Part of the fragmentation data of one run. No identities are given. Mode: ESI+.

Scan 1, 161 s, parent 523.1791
    523.1793 / 100
    136.0750 / 2
    503.1882 / 1
    521.1553 / 1

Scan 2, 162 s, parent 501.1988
    501.1969 / 100
    393.2098 / 44
    307.0819 / 23
    369.1188 / 15
    305.1568 / 9
    349.1853 / 9
    325.0928 / 9
    394.2151 / 7
    413.1427 / 7
    187.1039 / 6
    261.1311 / 5
    72.0822 / 5
    351.1047 / 5
    237.0457 / 4
    352.1099 / 4
    308.0856 / 4
    205.0529 / 4

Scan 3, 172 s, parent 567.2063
    567.2056 / 100
    547.2242 / 4
    279.1364 / 3
    86.0948 / 2
    136.0729 / 1

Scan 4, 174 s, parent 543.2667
    279.1335 / 100
    110.0706 / 30
    439.1578 / 25
    336.2034 / 20
    70.0657 / 18
    280.1356 / 15
    195.0869 / 12
    510.1953 / 12
    324.1283 / 9
    337.2063 / 6
    393.2272 / 5
    318.1928 / 5
    482.1987 / 5
    440.1600 / 5
    136.0760 / 4
    237.1349 / 4
    522.2712 / 4
    306.1172 / 4

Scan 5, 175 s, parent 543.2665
    279.1337 / 100
    110.0710 / 45
    336.2016 / 26
    439.1537 / 23
    195.0869 / 22
    70.0657 / 21
    280.1389 / 19
    510.1912 / 13
    522.2670 / 12
    324.1292 / 10
    129.1015 / 8
    302.0975 / 7
    171.1467 / 6
    294.1570 / 6
    337.2068 / 6
    182.0742 / 6
    322.1465 / 6
    166.0620 / 6

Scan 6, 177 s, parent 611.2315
    611.2319 / 100
    591.2495 / 6
    592.2484 / 2
    129.0997 / 1
    317.2074 / 1
    173.0940 / 1
    608.1996 / 1

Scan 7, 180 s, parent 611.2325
    611.2347 / 100
    173.1279 / 6
    201.1247 / 5
    110.0698 / 4
    287.1130 / 4

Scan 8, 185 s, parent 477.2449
    120.0804 / 100
    191.1179 / 65
    359.2020 / 30
    219.1120 / 28
    186.1224 / 22
    321.1547 / 16
    121.0836 / 14
    262.1199 / 14
    192.1200 / 12
    70.0660 / 9
    169.0953 / 9
    341.1973 / 9
    262.1518 / 8
    324.1630 / 8
    185.0912 / 7
    342.1794 / 7
    227.1115 / 7
    141.1038 / 7

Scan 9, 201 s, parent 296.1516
    293.6454 / 100
    251.0761 / 55

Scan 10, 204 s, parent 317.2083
    315.1571 / 100
    89.0605 / 37
    277.0925 / 31
    120.0815 / 25
    184.0303 / 22
    163.0267 / 21
    293.1445 / 21
    185.9891 / 20
    84.0801 / 19
    205.0335 / 19
    317.2065 / 18
    189.0357 / 17

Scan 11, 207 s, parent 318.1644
    127.0363 / 100
    196.0987 / 100
    89.0606 / 87

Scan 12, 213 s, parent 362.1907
    362.1899 / 100
    89.0597 / 44
    133.0851 / 35
    177.1115 / 20
    359.6830 / 11
    144.0771 / 6
    277.0999 / 6
    233.0696 / 6
    86.0975 / 5
    217.1063 / 4
    360.1854 / 4
    189.0439 / 4
    287.1465 / 4
    122.0616 / 4
    359.1848 / 3
    260.1231 / 3
    331.1714 / 3
    90.0638 / 3

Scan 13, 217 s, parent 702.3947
    702.3910 / 100
    644.0068 / 66
    136.0752 / 38
    201.1238 / 26
    243.1093 / 26
    645.0157 / 23
    528.2723 / 20

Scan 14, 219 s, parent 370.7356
    133.0848 / 100
    89.0591 / 98
    177.1114 / 28
    73.0290 / 18
    124.0801 / 13
    87.0446 / 9
    102.0686 / 8
    90.0620 / 8
    129.1007 / 7
    80.0548 / 7
    131.0659 / 6
    221.1418 / 4
    259.1118 / 4
    95.0851 / 4
    84.0803 / 4

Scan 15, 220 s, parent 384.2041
    384.2038 / 100
    133.0864 / 22
    89.0602 / 22
    177.1124 / 21
    381.6954 / 6
    121.0627 / 4
    233.0684 / 3
    382.1949 / 3
    144.0769 / 3
    261.1293 / 3
    217.1035 / 3
    381.1954 / 3
    131.0721 / 2
    120.0800 / 2

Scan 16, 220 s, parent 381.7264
    89.0600 / 100
    133.0851 / 72
    177.1112 / 39
    196.0824 / 12
    189.0413 / 10
    321.1150 / 9
    233.0714 / 8
    102.0680 / 8
    144.0770 / 8
    251.0769 / 8
    183.0782 / 7
    207.0552 / 7
    166.0887 / 6
    124.0768 / 6

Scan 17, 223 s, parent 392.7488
    133.0852 / 100
    89.0591 / 82
    177.1114 / 28
    102.0680 / 26
    87.0448 / 18
    80.0544 / 10
    134.0940 / 10
    124.0795 / 9
    111.0699 / 7
    131.0678 / 6
    120.0764 / 6
    73.0299 / 6
    221.1371 / 5
    175.0934 / 5
    97.0627 / 4
    144.0794 / 4

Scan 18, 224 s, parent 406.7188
    406.7177 / 100
    89.0599 / 53
    133.0852 / 43
    177.1114 / 28
    124.0788 / 9
    90.0640 / 7
    305.1617 / 6
    347.1654 / 6
    112.0515 / 6
    122.0640 / 6
    404.2118 / 6

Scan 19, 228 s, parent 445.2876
    133.0853 / 100
    89.0598 / 69
    177.1109 / 48
    144.0768 / 16
    221.1371 / 13
    102.0671 / 10
    124.0810 / 9
    134.0898 / 7
    166.0894 / 7
    277.0942 / 5
    80.0547 / 5
    425.2236 / 5
    155.0990 / 4
    175.0957 / 4
    87.0432 / 4
    146.0933 / 4
    425.7263 / 3
    262.1255 / 3

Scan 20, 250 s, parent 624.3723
    622.0285 / 100
    540.0056 / 12
    133.0852 / 5
    477.9883 / 5
    558.0180 / 3
    475.9935 / 3
    89.0594 / 3
    177.1117 / 3
    393.9697 / 2
    455.9879 / 2

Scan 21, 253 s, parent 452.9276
    89.0605 / 100
    133.0859 / 83
    177.1143 / 58
    144.0774 / 26
    277.0988 / 16
    287.1431 / 16
    134.0906 / 15
    196.0848 / 15
    251.0790 / 14
    450.2969 / 14
    102.0669 / 14
    218.0960 / 12
    174.0665 / 11
    188.1015 / 11
    331.1744 / 11
    166.0874 / 11

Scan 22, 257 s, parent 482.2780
    133.0848 / 100
    89.0603 / 67
    144.0757 / 56
    177.1095 / 46
    102.0672 / 44
    166.0887 / 33
    164.9201 / 32
    331.1683 / 31
    124.0813 / 28
    240.1076 / 27
    359.1627 / 27
    463.2606 / 25
    233.0683 / 19
    221.1379 / 18

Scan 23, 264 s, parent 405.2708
    405.2659 / 100
    403.2574 / 46
    335.2322 / 15
    175.1519 / 7
    258.1897 / 6
    317.2219 / 5
    177.1117 / 5
    274.2180 / 5

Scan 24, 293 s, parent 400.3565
    400.3560 / 100
    398.3437 / 11

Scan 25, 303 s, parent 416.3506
    416.3546 / 100
    273.2237 / 22
    398.3451 / 21
    161.1320 / 17
    255.2088 / 6
    82.9445 / 5

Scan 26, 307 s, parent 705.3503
    607.3796 / 100
    608.3857 / 39
    310.1741 / 34
    466.2088 / 31
    146.0581 / 26
    644.0134 / 23
    455.2284 / 17
    609.3813 / 13
    129.1040 / 12
    169.0963 / 12
    424.1814 / 10
    449.1833 / 9
    321.1589 / 9
    441.2127 / 7
    691.3773 / 7
    120.0720 / 7
    305.1169 / 7
    336.1548 / 7

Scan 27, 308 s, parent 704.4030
    704.4055 / 100
    607.3826 / 72
    310.1765 / 50
    146.0596 / 41
    455.2319 / 31
    129.1015 / 26
    466.2109 / 25
    222.1860 / 23
    608.3851 / 20
    395.2327 / 19
    274.1519 / 16
    336.1569 / 14
    290.1489 / 14
    438.2159 / 13
    644.0172 / 12
    410.2072 / 12
    456.2212 / 11
    86.0978 / 10

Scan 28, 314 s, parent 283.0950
    283.0962 / 100
    227.1070 / 11
    240.0741 / 8
    165.0524 / 8
    255.0986 / 7
    239.0654 / 5

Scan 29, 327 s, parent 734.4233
    734.4214 / 100
    466.2122 / 14
    321.1577 / 3
    224.1987 / 3
    146.0600 / 3
    483.2384 / 3
    285.1331 / 3
    252.1970 / 3
    424.1810 / 2
    112.0884 / 2
    120.0791 / 2
    286.1348 / 2
    421.1884 / 2
    731.4128 / 2
    228.1010 / 2
    438.2134 / 2
    72.0827 / 2
    717.4168 / 2

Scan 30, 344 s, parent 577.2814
    311.1267 / 100
    142.9380 / 19
    312.1285 / 15
    313.1245 / 4
    329.1369 / 4

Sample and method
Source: Homo sapiens
Instrument: maXis
Preparation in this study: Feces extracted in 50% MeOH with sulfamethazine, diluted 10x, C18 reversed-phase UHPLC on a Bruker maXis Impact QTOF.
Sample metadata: material: feces; extract: 50% methanol; clinical group: HIV infection with opioid and methamphetamine addiction; method: C18 RP-UHPLC, Bruker maXis Impact; treatment: with buffer
Dataset: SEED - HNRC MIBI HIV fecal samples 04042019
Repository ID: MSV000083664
